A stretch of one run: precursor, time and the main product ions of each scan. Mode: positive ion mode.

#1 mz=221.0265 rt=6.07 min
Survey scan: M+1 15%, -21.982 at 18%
> 50 %:
104.1133 124.0149 125.0028 162.9494
10–50 %:
84.0466 86.1037 96.0174 135.8257 142.0053 148.1137 149.0353 151.0080 151.9749 153.0405 153.9738 154.9642 156.9245 158.9857 159.1577 161.9141 165.8505 172.8566

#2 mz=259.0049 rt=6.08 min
> 50 %:
104.1104 105.1137
10–50 %:
86.0985 87.1016 125.0028 126.0073 185.0849
≤ 10 %:
60.0814 167.0726 184.0806

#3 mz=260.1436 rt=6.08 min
> 50 %:
104.1104
10–50 %:
60.0825 86.0985 105.1123 106.1146 125.0044 127.0063
≤ 10 %:
87.1016 126.0073 166.0659 168.0732 184.0786 185.0810 186.0823

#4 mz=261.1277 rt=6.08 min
> 50 %:
104.1090 105.1137 125.0044
10–50 %:
86.0972 87.1029 106.1146 107.1173 127.0079 186.0823
≤ 10 %:
60.0825 61.0856 71.0711 88.1066 98.9898 100.9923 126.0105 128.0140 150.0045 166.0677 167.0726 184.0806 185.0887

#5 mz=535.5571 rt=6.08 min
> 50 %:
104.1090
10–50 %:
70.0652 106.1161 125.0075 215.0152 221.0914 281.0601 415.0561 503.1286
≤ 10 %:
77.0271 87.1056 89.9937 105.1238 107.1217 127.0015 167.8218 175.0289 203.1448 213.9141 222.9887 227.9477 236.0063

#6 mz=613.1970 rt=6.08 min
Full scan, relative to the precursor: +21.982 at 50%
> 50 %:
104.1061 494.1003
10–50 %:
43.0137 83.0703 198.8888 201.9308 224.1002 247.0485 258.1240 261.1448 277.1673 280.1137 281.1096 282.0789 316.2789 330.8978 355.0787 356.0963 357.0676 358.0668 450.0743 553.1726

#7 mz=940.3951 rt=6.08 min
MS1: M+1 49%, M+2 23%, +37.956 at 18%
> 50 %:
794.3128
10–50 %:
940.3907
≤ 10 %:
683.2778 735.2451

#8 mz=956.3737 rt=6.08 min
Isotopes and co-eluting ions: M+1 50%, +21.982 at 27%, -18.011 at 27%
> 50 %:
956.3694
10–50 %:
699.2510 751.2294 810.2911
≤ 10 %:
104.1090 167.7890 258.1240 537.2218 581.3505 608.5286 636.9869 658.4933 682.3488 691.2173 707.1854 735.2565 794.3207 795.3311 796.2587 818.2877 846.9162 940.3821

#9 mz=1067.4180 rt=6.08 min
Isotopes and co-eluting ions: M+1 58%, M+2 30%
> 50 %:
810.3031 1067.4293
10–50 %:
553.1990
≤ 10 %:
956.3651

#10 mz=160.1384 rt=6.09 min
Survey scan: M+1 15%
> 50 %:
55.0561 60.0826
10–50 %:
59.0500 83.0511 101.0631
≤ 10 %:
43.0202 44.0504 58.0681 160.1380

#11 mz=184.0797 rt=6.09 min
> 50 %:
71.0735 86.0986 98.9857 125.0014
10–50 %:
45.0343 55.0550 59.0532 60.0826 83.0511 101.0631
≤ 10 %:
44.0494 58.0660 80.9766 104.1091 111.0126 160.1380 166.0770 184.0807

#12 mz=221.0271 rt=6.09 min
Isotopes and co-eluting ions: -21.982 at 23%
> 50 %:
86.0999 98.9899 104.1105 122.9827 124.0134 125.0029 184.0750
10–50 %:
56.9735 58.0649 71.0119 99.9936 100.9811 102.0999 110.0684 113.9968 128.8870 133.9130 134.0903 141.9971 169.1317 171.2015 204.1277

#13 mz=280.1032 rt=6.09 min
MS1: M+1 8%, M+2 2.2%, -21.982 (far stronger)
> 50 %:
104.1105 221.0289
10–50 %:
86.0986

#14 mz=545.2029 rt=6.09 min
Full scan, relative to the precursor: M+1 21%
> 50 %:
104.1105 221.0248
10–50 %:
86.0986 237.0008 280.0999 296.0828 427.0527 486.1266 537.2191 545.1998

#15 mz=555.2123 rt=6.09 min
> 50 %:
298.0739
10–50 %:
104.1091 296.0804
≤ 10 %:
237.0029 238.9976 297.0799

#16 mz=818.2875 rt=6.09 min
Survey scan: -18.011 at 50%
> 50 %:
298.0812 561.1844 818.2926
10–50 %:
104.1077 280.0999 296.0804 297.0872 502.0989 537.2159
≤ 10 %:
184.7850 185.2342 200.0044 202.1327 231.8752 235.1330 239.0019 479.7706 495.4731 516.5838 653.2106 734.3201 794.3136

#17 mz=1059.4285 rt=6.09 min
> 50 %:
802.3227
10–50 %:
561.1611 794.3532 795.3358 1051.4341
≤ 10 %:
510.6755 529.4849 537.2322 541.5340 545.2064 560.1828 810.3040 818.2926 956.0792 956.1922

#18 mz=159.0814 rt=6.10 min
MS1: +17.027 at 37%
> 50 %:
70.0665
≤ 10 %:
113.0728

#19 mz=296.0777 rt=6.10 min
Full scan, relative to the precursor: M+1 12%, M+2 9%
> 50 %:
104.1105
10–50 %:
86.0986
≤ 10 %:
71.0759 236.9986

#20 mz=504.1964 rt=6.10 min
> 50 %:
104.1077 280.0999
10–50 %:
176.0382 221.0289 412.0928 450.0837 471.1749 494.1039
≤ 10 %:
56.0333 86.1051 99.8742 105.1153 120.0686 130.0479 133.1011 159.0834 163.0428 222.0267 236.9878 246.7528 281.1075 296.0731

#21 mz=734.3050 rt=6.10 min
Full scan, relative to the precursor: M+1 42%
> 50 %:
537.2159
10–50 %:
104.1091 280.1046 477.1945 734.3087

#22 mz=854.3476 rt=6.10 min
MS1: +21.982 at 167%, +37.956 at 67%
> 50 %:
537.2191 794.3215
10–50 %:
104.1120 280.1023 361.2254 477.1914 545.1965 734.3125 735.2382
≤ 10 %:
270.7522 345.1237 350.7256 597.1699 602.0394 708.2740 751.3649 758.2454 812.2694

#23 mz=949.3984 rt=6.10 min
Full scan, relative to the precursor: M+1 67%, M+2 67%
> 50 %:
794.3136
10–50 %:
104.1120 280.1046 529.0904 537.2191 640.9486 692.2937 692.9927 708.5134 734.3125 735.2535 752.2782 774.2496 775.9946 795.3477 949.4075
≤ 10 %:
258.1242 262.1863 269.9319 271.1339 272.8746 277.7318

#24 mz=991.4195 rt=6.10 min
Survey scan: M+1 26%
> 50 %:
794.3255 991.4202
10–50 %:
734.3087
≤ 10 %:
537.2224 802.3108

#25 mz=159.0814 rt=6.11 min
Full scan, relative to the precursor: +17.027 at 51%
> 50 %:
70.0677
≤ 10 %:
43.0562 113.0743

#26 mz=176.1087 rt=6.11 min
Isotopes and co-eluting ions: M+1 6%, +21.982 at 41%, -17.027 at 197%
> 50 %:
70.0677
10–50 %:
113.0743

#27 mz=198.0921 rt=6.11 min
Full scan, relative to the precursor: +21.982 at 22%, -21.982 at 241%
> 50 %:
70.0688
10–50 %:
113.0758
≤ 10 %:
98.9773

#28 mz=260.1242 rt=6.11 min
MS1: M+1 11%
> 50 %:
104.1106
10–50 %:
60.0837 86.0986 105.1110 106.1133 125.0045 127.0096 186.0826
≤ 10 %:
87.1030 88.1040 98.9857 126.0090 166.0697 168.0715 184.0770

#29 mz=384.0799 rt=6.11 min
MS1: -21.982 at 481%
> 50 %:
325.0064
10–50 %:
86.0999 104.1106
≤ 10 %:
105.1110 265.1095

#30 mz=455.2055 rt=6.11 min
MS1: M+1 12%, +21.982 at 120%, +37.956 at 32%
> 50 %:
280.1047
10–50 %:
104.1091 221.0269

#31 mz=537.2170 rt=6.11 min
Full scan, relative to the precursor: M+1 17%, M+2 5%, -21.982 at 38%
> 50 %:
280.1047
10–50 %:
104.1106
≤ 10 %:
221.0269

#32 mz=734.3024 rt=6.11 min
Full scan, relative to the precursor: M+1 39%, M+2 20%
> 50 %:
280.1023
10–50 %:
104.1091 537.2225 734.2974
≤ 10 %:
221.0248 477.1915

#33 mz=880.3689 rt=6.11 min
> 50 %:
280.1047 537.2290 734.2898
10–50 %:
104.1077 477.1792 705.2628
≤ 10 %:
92.9535 116.9689 156.1791 205.0242 254.7643 258.1243 273.2509 291.7676 296.0659 396.9683 445.6819 448.1389 452.9865 545.1900 559.2087 623.3525

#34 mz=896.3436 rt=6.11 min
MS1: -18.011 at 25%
> 50 %:
647.1617 750.2753
10–50 %:
61.0176 80.0511 104.1077 127.1585 132.9277 170.7954 184.8767 185.1138 250.7581 538.2164 600.4268 618.1284 639.2278 699.2556 705.2814 721.2365 734.2860 761.0383 880.0065 880.3985

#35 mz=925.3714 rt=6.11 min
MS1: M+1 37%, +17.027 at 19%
> 50 %:
925.3770
10–50 %:
647.1617 750.2753
≤ 10 %:
104.1163 107.8708 193.9082 265.8078 280.0953 296.0707 356.7866 390.0573 438.8076 457.2168 477.1977 493.1548 639.2278 668.2818 691.1812 728.2927 736.2562 882.3845 896.3661

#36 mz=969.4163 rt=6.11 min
> 50 %:
794.3098 969.4053
10–50 %:
647.1689 712.3231 735.2460 750.2714 925.3770
≤ 10 %:
40.0508 74.0277 104.1063 117.1118 280.1023 346.2708 373.7716 420.1399 429.1086 477.1792 525.6211 588.7208 616.2919 640.2516 647.2725

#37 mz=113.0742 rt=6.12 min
> 50 %:
70.0677
10–50 %:
41.0387 42.0377 43.0571 68.0496 96.0616
≤ 10 %:
44.0149 47.0607 47.9197 50.0541 52.0462 55.0582 56.0512 59.0543 60.0597 61.9510 69.0374 77.9898 81.0576 83.0435 84.0635 86.0478

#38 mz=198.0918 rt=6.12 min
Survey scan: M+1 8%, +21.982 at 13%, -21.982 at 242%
> 50 %:
98.9787 153.0651
10–50 %:
138.0592 175.1500
≤ 10 %:
44.0513 54.9842 56.9692 70.0641 79.0396 96.9991 110.0758 110.9785 113.1072 136.0585 146.1348 149.0149 150.0529 151.0462 152.0496 155.0799 174.0061 181.0653

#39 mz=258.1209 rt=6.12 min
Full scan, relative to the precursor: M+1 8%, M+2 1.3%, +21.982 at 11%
> 50 %:
104.1106
10–50 %:
86.0986 125.0045 184.0808
≤ 10 %:
60.0826 166.0697

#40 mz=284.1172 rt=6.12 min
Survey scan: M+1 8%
> 50 %:
104.1106
10–50 %:
86.0986 125.0030 184.0808
≤ 10 %:
60.0826 166.0697

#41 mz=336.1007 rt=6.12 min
> 50 %:
104.1091 184.9704
10–50 %:
86.0986 125.0030 166.0661 182.0879 184.0789 202.9828 207.0233 262.0566 318.0914
≤ 10 %:
71.0759 105.9585 187.1135 218.0056 225.0398 241.0028 266.1058 284.1080

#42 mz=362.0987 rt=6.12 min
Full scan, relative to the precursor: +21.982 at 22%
> 50 %:
86.0999 285.0113 344.0854
10–50 %:
60.0837 71.0747 104.1106 125.0045 166.0661 179.0249 184.0789 228.9867 266.1081 267.0029 362.0941
≤ 10 %:
135.0179 184.9723 221.0269 254.9953 314.0787

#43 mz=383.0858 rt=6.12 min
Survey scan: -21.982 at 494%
> 50 %:
86.0973 266.1035 324.0140
10–50 %:
104.1091 125.0061 166.0697 179.0174 184.0808 198.0041 221.0185 266.9984 285.0089 324.7658 340.1032 344.0828 362.0968
≤ 10 %:
133.0460 135.0163 138.1649 146.9668 149.9944 153.8816

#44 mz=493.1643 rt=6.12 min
> 50 %:
104.1106 296.0780
10–50 %:
237.0030 280.1070
≤ 10 %:
164.8279 221.0332 269.0553 324.0140 357.7774

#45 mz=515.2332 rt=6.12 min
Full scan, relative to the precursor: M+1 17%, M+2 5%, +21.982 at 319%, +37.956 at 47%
> 50 %:
258.1198
10–50 %:
104.1091

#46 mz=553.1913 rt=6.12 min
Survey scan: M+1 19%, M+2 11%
> 50 %:
296.0780
10–50 %:
104.1091 258.1175
≤ 10 %:
237.0008

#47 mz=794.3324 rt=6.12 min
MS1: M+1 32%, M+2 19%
> 50 %:
537.2225 794.3296
10–50 %:
280.1047 296.0780
≤ 10 %:
104.1134 237.0030 361.2389 734.3165

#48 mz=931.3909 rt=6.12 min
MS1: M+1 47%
> 50 %:
537.2094 734.3012 931.3805
10–50 %:
280.1070 477.1884 674.3044 726.5226 794.3256 802.1636
≤ 10 %:
186.8694 206.0377 211.9743 219.0943 227.9119 258.0972 260.1763 298.7634 301.2097 319.2229 360.6648 441.0125 445.7027

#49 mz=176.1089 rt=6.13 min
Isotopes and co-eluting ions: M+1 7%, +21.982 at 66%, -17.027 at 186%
> 50 %:
70.0676
10–50 %:
113.0758

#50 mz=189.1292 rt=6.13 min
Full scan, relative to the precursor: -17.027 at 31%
> 50 %:
70.0676
10–50 %:
84.0841 113.0728
≤ 10 %:
56.0512 85.0326 114.0583

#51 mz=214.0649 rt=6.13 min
> 50 %:
84.0854 151.0254 153.0355
10–50 %:
56.9661 67.9835 70.0676 71.0747 83.0614 83.9784 95.0573 121.9965 125.0155 127.0888 137.9749 144.8634 147.1201 148.8228 150.0701 152.1206 154.0751 155.0921 196.0629

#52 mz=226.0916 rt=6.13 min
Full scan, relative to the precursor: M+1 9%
> 50 %:
86.0999 125.0045 166.0679
10–50 %:
71.0771 98.9885 104.1091 122.9873 124.0103 167.0164 226.0930
≤ 10 %:
43.0193 45.0352 56.0501 60.0837 67.9858 70.0665 80.9754 83.9810 94.9888 96.0863 97.9954 107.0549

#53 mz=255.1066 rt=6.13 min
> 50 %:
123.0590
10–50 %:
84.0441 126.0279 153.0390 238.0491
≤ 10 %:
55.0185 57.0350 106.0337 108.0124 115.0450 164.0439 171.0471 192.0379 197.0303

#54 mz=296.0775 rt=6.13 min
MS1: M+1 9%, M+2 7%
> 50 %:
104.1091
10–50 %:
86.0986
≤ 10 %:
236.9986

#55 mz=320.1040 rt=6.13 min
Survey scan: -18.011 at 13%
> 50 %:
76.0215 88.0262 104.1105 114.0553 142.0557 191.0596
10–50 %:
58.9982 68.0508 84.0480 86.0960 116.0163 130.0527 144.0172 162.0287 174.0265 179.0569 237.0008
≤ 10 %:
61.0121 96.0478 146.0346 209.0645 269.1313

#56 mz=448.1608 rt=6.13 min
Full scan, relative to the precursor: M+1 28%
> 50 %:
280.1046
10–50 %:
104.1077 221.0268

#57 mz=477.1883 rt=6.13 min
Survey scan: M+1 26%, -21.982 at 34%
> 50 %:
280.1023
10–50 %:
104.1105 221.0247

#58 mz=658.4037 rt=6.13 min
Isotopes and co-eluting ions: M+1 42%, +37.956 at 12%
> 50 %:
658.4075
10–50 %:
244.1745 280.0999
≤ 10 %:
62.0527 86.1038 86.9640 104.1091 129.1057 130.0591 147.1133 167.9276 179.9248 198.0930 220.0668 221.0227 226.1606 258.1220 265.7482 302.1519 400.0767 456.3276 504.3025

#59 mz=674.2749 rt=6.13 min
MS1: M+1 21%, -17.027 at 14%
> 50 %:
280.0976 477.1853
10–50 %:
104.1120 658.3894
≤ 10 %:
220.0772 221.0206 258.1265 434.1831 499.1588

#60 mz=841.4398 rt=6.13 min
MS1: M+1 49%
> 50 %:
841.4454
≤ 10 %:
105.1196 280.1046 477.1975 674.7240 740.4031 777.5378 827.4842 838.8466

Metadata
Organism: Homo sapiens
MS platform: ABI Sciex 6600 TripleTOF
This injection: genotype: YEATS4 knockdown; material: breast cancer cells; strain: MCF-7; chromatography: Reversed phase; ACQUITY UPLC BEH Amide (100 x 2.1mm,1.7um); sample source: MCF-7 cell
Project: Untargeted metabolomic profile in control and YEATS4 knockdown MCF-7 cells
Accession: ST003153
